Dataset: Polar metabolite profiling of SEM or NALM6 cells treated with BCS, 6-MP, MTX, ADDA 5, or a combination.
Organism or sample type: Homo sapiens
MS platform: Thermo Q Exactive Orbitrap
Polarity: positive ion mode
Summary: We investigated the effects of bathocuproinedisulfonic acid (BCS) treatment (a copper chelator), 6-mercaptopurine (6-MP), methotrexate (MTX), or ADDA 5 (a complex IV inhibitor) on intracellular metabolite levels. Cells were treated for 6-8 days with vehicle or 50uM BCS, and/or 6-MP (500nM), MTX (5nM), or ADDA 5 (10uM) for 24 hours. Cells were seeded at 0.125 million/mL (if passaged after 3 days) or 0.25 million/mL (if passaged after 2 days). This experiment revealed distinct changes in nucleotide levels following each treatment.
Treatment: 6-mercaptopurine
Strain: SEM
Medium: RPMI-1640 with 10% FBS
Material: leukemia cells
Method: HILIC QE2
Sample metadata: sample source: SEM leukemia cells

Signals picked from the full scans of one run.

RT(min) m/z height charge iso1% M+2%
6.12 112.051 1.0e6 - - -
6.12 82.053 8.6e5 - - -
6.12 99.092 7.1e5 - - -
6.12 130.098 7.0e5 - - -
6.12 109.076 6.4e5 - - -
6.12 86.084 6.3e5 - - -
6.12 97.063 5.9e5 - - -
6.12 99.068 5.7e5 - - -
6.12 72.068 3.9e5 - - -
6.12 149.095 3.7e5 - - -
6.12 121.064 3.3e5 - - -
6.12 116.082 3.1e5 - - -
6.12 86.073 2.7e5 - - -
6.12 162.090 1.9e5 - - -
6.12 136.051 1.8e5 - - -
6.12 70.065 1.5e5 - - -
6.12 179.027 1.4e5 - - -
6.12 150.128 1.3e5 - - -
6.14 101.035 1.5e6 - - -
6.14 76.039 1.4e6 - - -
6.14 74.060 1.4e6 - - -
6.14 87.055 1.2e6 - - -
6.14 90.055 9.9e5 - - -
6.14 96.068 5.1e5 - - -
6.14 96.056 4.9e5 - - -
6.14 84.056 4.6e5 - - -
6.14 89.071 3.3e5 - - -
6.14 127.106 3.0e5 - - -
6.14 100.039 2.3e5 - - -
6.14 180.096 2.2e5 - - -
6.14 299.123 2.1e5 - - -
6.14 166.117 1.7e5 - - -
6.14 154.990 1.7e5 - - -
6.14 198.104 1.6e5 - - -
6.17 124.103 2.0e5 - - -
6.19 160.060 5.6e5 - - -
6.19 516.038 1.9e5 - - -
6.19 116.071 1.9e5 - - -
6.19 154.117 1.8e5 - - -
6.19 354.987 1.4e5 - - -
6.22 138.103 1.3e6 - - -
6.22 124.051 6.2e5 - - -
6.22 75.055 5.1e5 - - -
6.22 183.076 4.8e5 - - -
6.22 141.077 4.2e5 - - -
6.22 263.095 1.6e5 - - -
6.22 141.114 1.6e5 - - -
6.22 459.070 1.6e5 - - -
6.22 113.107 1.4e5 - - -
6.24 216.087 1.5e6 - - -
6.24 213.087 7.8e5 - - -
6.24 113.023 5.8e5 - - -
6.24 198.076 2.4e5 - - -
6.24 137.045 2.3e5 - - -
6.24 460.203 1.8e5 - - -
6.24 166.071 1.5e5 - - -
6.27 216.134 8.7e5 - - -
6.27 104.053 8.4e5 - - -
6.27 155.069 7.6e5 - - -
6.27 158.068 7.2e5 - - -
6.27 192.050 7.0e5 - - -
6.27 217.082 5.5e5 - - -
6.27 135.080 1.7e5 - - -
6.27 185.056 1.7e5 - - -
6.27 290.087 1.4e5 - - -
6.27 172.067 1.3e5 - - -
6.27 228.232 1.3e5 - - -
6.29 111.067 1.5e6 - - -
6.29 319.065 7.3e5 - - -
6.29 107.060 6.6e5 - - -
6.29 140.044 2.1e5 - - -
6.29 98.060 1.5e5 - - -
6.31 126.094 3.2e5 - - -
6.31 111.079 2.8e5 - - -
6.31 185.103 2.3e5 - - -
6.31 283.092 1.7e5 - - -
6.34 294.081 1.8e5 - - -
6.34 107.065 1.6e5 - - -
6.36 166.109 1.3e6 - - -
6.36 139.098 1.3e6 - - -
6.36 115.050 1.1e6 - - -
6.36 100.087 1.1e6 - - -
6.36 115.087 9.4e5 - - -
6.36 126.066 8.7e5 - - -
6.36 128.082 8.5e5 - - -
6.36 158.092 8.4e5 - - -
6.36 202.109 8.2e5 - - -
6.36 117.066 8.1e5 - - -
6.36 167.129 6.4e5 - - -
6.36 197.103 5.7e5 - - -
6.36 177.113 5.1e5 - - -
6.36 144.077 4.6e5 - - -
6.36 114.103 3.8e5 - - -
6.36 180.124 3.6e5 - - -
6.36 108.056 3.1e5 - - -
6.36 155.129 3.1e5 - - -
6.36 206.140 3.0e5 - - -
6.36 98.075 2.9e5 - - -
6.36 217.119 2.7e5 - - -
6.36 182.104 2.5e5 - - -
6.36 150.086 2.4e5 - - -
6.36 85.078 2.3e5 - - -
6.36 816.930 2.3e5 - - -
6.36 179.129 2.2e5 - - -
6.36 243.135 2.2e5 - - -
6.36 169.145 2.0e5 - - -
6.36 71.060 1.8e5 - - -
6.36 171.088 1.6e5 - - -
6.36 180.088 1.5e5 - - -
6.36 249.146 1.4e5 - - -
6.36 133.061 1.4e5 - - -
6.36 205.120 1.4e5 - - -
6.36 240.050 1.4e5 - - -
6.36 157.108 1.3e5 - - -
6.36 230.103 1.3e5 - - -
6.39 165.114 1.4e6 1 12 -
6.39 445.108 1.2e6 1 16 -
6.39 196.119 1.0e6 - - -
6.39 192.124 9.3e5 - - -
6.39 155.093 9.0e5 - - -
6.39 262.092 9.0e5 - - -
6.39 190.109 8.7e5 - - -
6.39 143.082 7.9e5 - - -
6.39 114.066 7.9e5 - - -
6.39 181.108 7.8e5 - - -
6.39 208.119 6.1e5 - - -
6.39 460.042 5.2e5 - - -
6.39 176.093 5.1e5 - - -
6.39 189.087 4.9e5 - - -
6.39 317.097 4.9e5 - - -
6.39 836.912 3.2e5 - - -
6.39 182.092 3.1e5 - - -
6.39 248.076 3.1e5 - - -
6.39 438.124 2.9e5 - - -
6.39 233.077 2.8e5 - - -
6.39 189.114 2.6e5 - - -
6.39 231.135 2.5e5 - - -
6.39 591.084 2.4e5 - - -
6.39 129.121 2.2e5 - - -
6.39 178.050 2.2e5 - - -
6.39 177.077 2.1e5 - - -
6.39 207.124 1.9e5 - - -
6.39 130.159 1.8e5 - - -
6.39 273.108 1.8e5 - - -
6.39 172.108 1.7e5 - - -
6.39 557.118 1.7e5 - - -
6.39 191.129 1.6e5 - - -
6.39 428.083 1.6e5 - - -
6.39 264.108 1.5e5 - - -
6.39 180.077 1.4e5 - - -
6.39 320.069 1.4e5 - - -
6.39 313.102 1.3e5 - - -
6.39 102.091 1.3e5 - - -
6.41 84.044 9.2e5 - - -
6.41 150.103 6.7e5 - - -
6.41 194.140 5.2e5 - - -
6.41 194.104 4.8e5 - - -
6.41 183.124 4.3e5 - - -
6.41 206.104 4.2e5 - - -
6.41 209.103 3.0e5 - - -
6.41 247.130 2.4e5 - - -
6.41 152.118 2.3e5 - - -
6.41 210.135 2.3e5 - - -
6.41 238.130 2.2e5 - - -
6.41 235.130 2.2e5 - - -
6.41 224.114 2.0e5 - - -
6.41 216.124 2.0e5 - - -
6.41 211.119 2.0e5 - - -
6.41 156.113 1.8e5 - - -
6.41 236.114 1.7e5 - - -
6.41 198.087 1.7e5 - - -
6.41 169.072 1.6e5 - - -
6.41 221.103 1.6e5 - - -
6.41 210.098 1.6e5 - - -
6.41 196.108 1.5e5 - - -
6.41 250.129 1.5e5 - - -
6.41 166.061 1.4e5 - - -
6.41 180.113 1.3e5 - - -
6.41 206.066 1.3e5 - - -
6.41 234.135 1.3e5 - - -
6.44 295.049 1.7e5 - - -
6.46 123.055 8.8e5 - - -
6.46 493.120 3.1e5 - - -
6.46 212.055 2.7e5 - - -
6.46 367.005 1.9e5 - - -
6.46 186.087 1.3e5 - - -
6.48 230.066 2.0e5 - - -
6.48 433.330 1.5e5 - - -
6.48 255.097 1.3e5 - - -
6.53 121.069 6.3e5 - - -
6.53 72.044 5.7e5 - - -
6.53 138.076 5.5e5 - - -
6.53 135.081 1.9e5 - - -
6.56 100.112 5.7e5 - - -
6.56 177.087 2.0e5 - - -
6.58 163.133 1.5e5 - - -
6.61 85.040 1.4e6 - - -
6.61 101.035 1.3e6 - - -
6.61 100.063 1.2e6 - - -
6.61 86.079 1.2e6 - - -
6.61 76.039 1.2e6 - - -
6.61 124.083 1.1e6 - - -
6.61 139.074 9.3e5 - - -
6.61 115.050 8.9e5 - - -
6.61 217.045 8.5e5 - - -
6.61 184.108 8.5e5 - - -
6.61 99.092 7.0e5 - - -
6.61 169.108 6.7e5 - - -
6.61 156.077 6.7e5 - - -
6.61 107.060 6.0e5 - - -
6.61 256.056 5.9e5 - - -
6.61 97.064 5.2e5 - - -
6.61 86.084 4.7e5 - - -
6.61 99.068 4.5e5 - - -
6.61 124.051 4.4e5 - - -
6.61 102.066 4.1e5 - - -
6.61 96.068 3.4e5 - - -
6.61 145.097 3.3e5 - - -
6.61 144.113 2.6e5 - - -
6.61 272.087 2.4e5 - - -
6.61 213.098 2.3e5 - - -
6.61 381.094 2.2e5 - - -
6.61 200.103 2.1e5 - - -
6.61 223.119 2.0e5 - - -
6.61 146.092 2.0e5 - - -
6.61 143.101 1.6e5 - - -
6.61 293.097 1.6e5 - - -
6.61 184.072 1.4e5 - - -
6.61 97.040 1.4e5 - - -
6.61 179.112 1.3e5 - - -
6.61 201.098 1.3e5 - - -
6.63 187.071 2.2e5 - - -
6.63 139.062 1.7e5 - - -
6.63 181.072 1.5e5 - - -
6.66 233.085 2.3e5 - - -
6.68 380.090 9.9e5 - - -
6.68 152.057 4.1e5 - - -
6.68 195.135 2.6e5 - - -
6.68 440.943 1.9e5 - - -
6.68 218.066 1.6e5 - - -
6.71 233.151 2.8e5 - - -
6.71 126.087 1.3e5 - - -
6.73 146.045 4.6e5 - - -
6.78 111.067 7.7e5 - - -
6.78 178.123 2.5e5 - - -
6.80 86.079 7.7e5 - - -
6.80 139.074 5.0e5 - - -
6.80 99.092 3.3e5 - - -
6.80 203.139 3.0e5 - - -
6.80 197.001 1.5e5 - - -
6.83 278.087 3.3e5 - - -
6.83 202.119 2.7e5 - - -
6.83 132.066 1.5e5 - - -
6.86 134.081 3.3e5 - - -
6.86 300.069 2.6e5 - - -
6.86 410.101 1.9e5 - - -
6.86 200.055 1.7e5 - - -
6.95 397.145 4.8e5 1 15 -
6.95 182.045 3.0e5 - - -
6.95 260.076 2.4e5 - - -
6.98 124.099 1.3e6 - - -
6.98 72.081 2.6e5 - - -
7.00 158.154 9.7e5 1 9 -
7.00 124.082 7.3e5 - - -
7.00 77.091 5.5e5 - - -
7.00 98.068 1.4e5 - - -
7.05 223.101 1.7e5 - - -
7.10 97.076 1.3e6 - - -
7.10 99.055 1.0e6 - - -
7.10 87.055 7.4e5 - - -
7.10 124.083 5.6e5 - - -
7.10 146.081 5.2e5 - - -
7.10 158.092 4.8e5 - - -
7.10 112.051 4.5e5 - - -
7.10 117.066 4.1e5 - - -
7.10 119.090 1.8e5 - - -
7.10 394.015 1.5e5 - - -
7.13 181.028 1.9e5 - - -
7.15 84.044 9.2e5 - - -
7.15 165.051 4.1e5 - - -
7.15 721.506 1.3e5 - - -
7.15 205.191 1.3e5 - - -
7.18 79.021 5.9e5 - - -
7.18 241.154 3.0e5 - - -
7.18 160.133 2.9e5 - - -
7.18 295.053 2.5e5 - - -
7.25 70.065 1.4e6 - - -
7.28 273.071 1.3e6 - - -
7.28 358.124 9.5e5 1 14 -
7.28 245.076 9.0e5 1 10 -
7.28 271.092 7.3e5 1 12 -
7.28 109.040 7.1e5 - - -
7.28 282.083 6.3e5 - - -
7.28 525.146 4.4e5 - - -
7.28 347.108 4.1e5 - - -
7.28 361.124 3.7e5 - - -
7.28 277.074 3.6e5 - - -
7.28 328.077 3.0e5 - - -
7.28 286.103 2.3e5 - - -
7.28 504.070 1.3e5 - - -
7.30 297.107 1.4e5 - - -
7.33 99.075 1.6e6 - - -
7.33 119.082 1.5e6 - - -
7.33 97.076 1.4e6 - - -
7.33 103.087 9.8e5 - - -
7.33 85.040 9.7e5 - - -
7.33 124.082 9.6e5 - - -
7.33 123.079 8.0e5 - - -
7.33 130.098 5.9e5 - - -
7.33 115.087 5.6e5 - - -
7.33 139.074 5.1e5 - - -
7.33 97.063 4.1e5 - - -
7.33 99.068 2.9e5 - - -
7.33 72.068 2.6e5 - - -
7.33 124.094 2.6e5 - - -
7.33 96.056 2.5e5 - - -
7.33 98.068 2.4e5 - - -
7.33 113.090 2.0e5 - - -
7.33 88.022 1.6e5 - - -
7.35 142.098 1.4e6 - - -
7.35 387.103 1.3e6 1 20 -
7.35 99.055 9.7e5 - - -
7.35 100.063 8.4e5 - - -
7.35 538.005 8.2e5 1 21 -
7.35 135.102 7.6e5 - - -
7.35 452.075 6.6e5 - - -
7.35 454.055 5.8e5 - - -
7.35 74.060 5.6e5 - - -
7.35 195.077 5.0e5 - - -
7.35 121.040 4.0e5 - - -
7.35 158.092 3.4e5 - - -
7.35 227.066 3.4e5 - - -
7.35 386.119 2.0e5 - - -
7.35 772.067 1.9e5 - - -
7.35 310.067 1.9e5 - - -
7.35 403.080 1.8e5 - - -
7.35 151.050 1.6e5 - - -
7.35 427.098 1.6e5 - - -
7.35 425.140 1.5e5 - - -
7.35 423.048 1.5e5 - - -
7.35 445.108 1.5e5 - - -
7.35 296.087 1.3e5 - - -
7.35 369.092 1.3e5 - - -
7.38 231.097 1.5e6 1 8 -
7.38 261.108 1.1e6 - - -
7.38 433.108 9.9e5 - - -
7.38 306.082 9.6e5 - - -
7.38 124.063 8.7e5 - - -
7.38 121.081 7.4e5 - - -
7.38 344.108 7.4e5 - - -
7.38 175.071 6.9e5 - - -
7.38 155.045 6.9e5 - - -
7.38 103.039 6.9e5 - - -
7.38 258.061 6.6e5 - - -
7.38 289.102 6.6e5 - - -
7.38 213.087 6.4e5 - - -
7.38 319.065 6.0e5 - - -
7.38 116.066 6.0e5 - - -
7.38 259.092 6.0e5 - - -
7.38 149.071 5.9e5 - - -
7.38 415.097 5.8e5 - - -
7.38 225.087 5.1e5 - - -
7.38 116.076 5.0e5 - - -
7.38 243.097 4.9e5 - - -
7.38 228.050 4.6e5 - - -
7.38 399.103 4.4e5 - - -
7.38 272.076 4.4e5 - - -
7.38 199.071 4.3e5 - - -
7.38 144.982 4.1e5 - - -
7.38 118.075 4.0e5 - - -
7.38 297.069 3.8e5 - - -
7.38 385.087 3.4e5 - - -
7.38 156.066 3.4e5 - - -
7.38 371.054 3.3e5 - - -
7.38 242.113 3.2e5 - - -
7.38 137.035 2.9e5 - - -
7.38 85.028 2.8e5 - - -
7.38 176.093 2.8e5 - - -
7.38 274.080 2.8e5 - - -
7.38 313.066 2.8e5 - - -
7.38 157.097 2.7e5 - - -
7.38 117.068 2.6e5 - - -
7.38 341.097 2.6e5 - - -
7.38 445.978 2.5e5 - - -
7.38 343.113 2.5e5 - - -
7.38 308.097 2.5e5 - - -
7.38 183.124 2.4e5 - - -
7.38 372.140 2.3e5 - - -
7.38 181.061 2.3e5 - - -
7.38 298.053 2.3e5 - - -
7.38 133.079 2.2e5 - - -
7.38 124.040 2.1e5 - - -
7.38 357.092 2.1e5 - - -
7.38 143.045 2.0e5 - - -
7.38 278.076 2.0e5 - - -
7.38 325.064 2.0e5 - - -
7.38 253.082 2.0e5 - - -
7.38 228.098 1.9e5 - - -
7.38 197.056 1.9e5 - - -
7.38 438.124 1.8e5 - - -
